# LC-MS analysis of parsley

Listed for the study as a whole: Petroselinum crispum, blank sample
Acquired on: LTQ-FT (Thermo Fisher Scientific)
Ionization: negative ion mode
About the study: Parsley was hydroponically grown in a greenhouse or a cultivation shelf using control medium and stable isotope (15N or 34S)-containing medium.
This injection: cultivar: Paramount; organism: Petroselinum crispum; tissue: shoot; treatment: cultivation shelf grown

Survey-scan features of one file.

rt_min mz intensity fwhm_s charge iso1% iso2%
46.99 547.2732 2.6e4 19 - - -
46.99 1068.3249 2.6e4 12 - - -
46.99 595.2979 2.3e4 28 - - -
46.99 677.0341 2.0e4 31 - - -
46.99 207.0509 1.8e4 18 - - -
47.06 677.2688 5.3e4 21 - - -
47.06 589.2500 3.9e4 39 1 31 -
47.06 395.1929 2.6e4 42 - - -
47.06 845.4421 2.1e4 32 - - -
47.06 781.3465 1.7e4 18 - - -
47.12 497.1663 6.1e4 18 - - -
47.12 679.3521 6.0e4 21 1 26 -
47.12 477.1040 4.7e4 33 - - -
47.12 557.1869 3.6e4 22 - - -
47.12 507.1151 3.5e4 22 - - -
47.12 1003.4608 2.7e4 22 - - -
47.12 675.2807 2.6e4 22 - - -
47.12 1023.2753 2.3e4 14 - - -
47.12 353.0716 2.0e4 18 - - -
47.12 769.3775 2.0e4 21 - - -
47.12 179.0559 1.7e4 50 - - -
47.12 549.2509 1.5e4 21 - - -
47.18 563.1408 1.6e5 59 1 31 -
47.18 569.3547 7.6e4 21 - - -
47.18 373.1401 5.8e4 17 - - -
47.18 309.0977 2.4e4 18 - - -
47.18 227.0772 2.3e4 96 - - -
47.24 633.1825 7.8e4 17 1 34 -
47.24 665.1347 5.8e4 44 1 30 -
47.24 695.1449 3.5e4 17 - - -
47.24 583.1669 3.5e4 13 - - -
47.24 575.2733 2.6e4 39 - - -
47.24 545.1891 2.5e4 25 - - -
47.24 540.1972 1.9e4 17 - - -
47.24 597.2396 1.7e4 17 - - -
47.24 508.1447 1.6e4 14 - - -
47.24 419.1468 1.3e4 13 - - -
47.29 371.1710 1.5e5 21 1 22 -
47.29 571.2624 1.4e5 34 1 22 9
47.29 551.2695 7.6e4 17 - - -
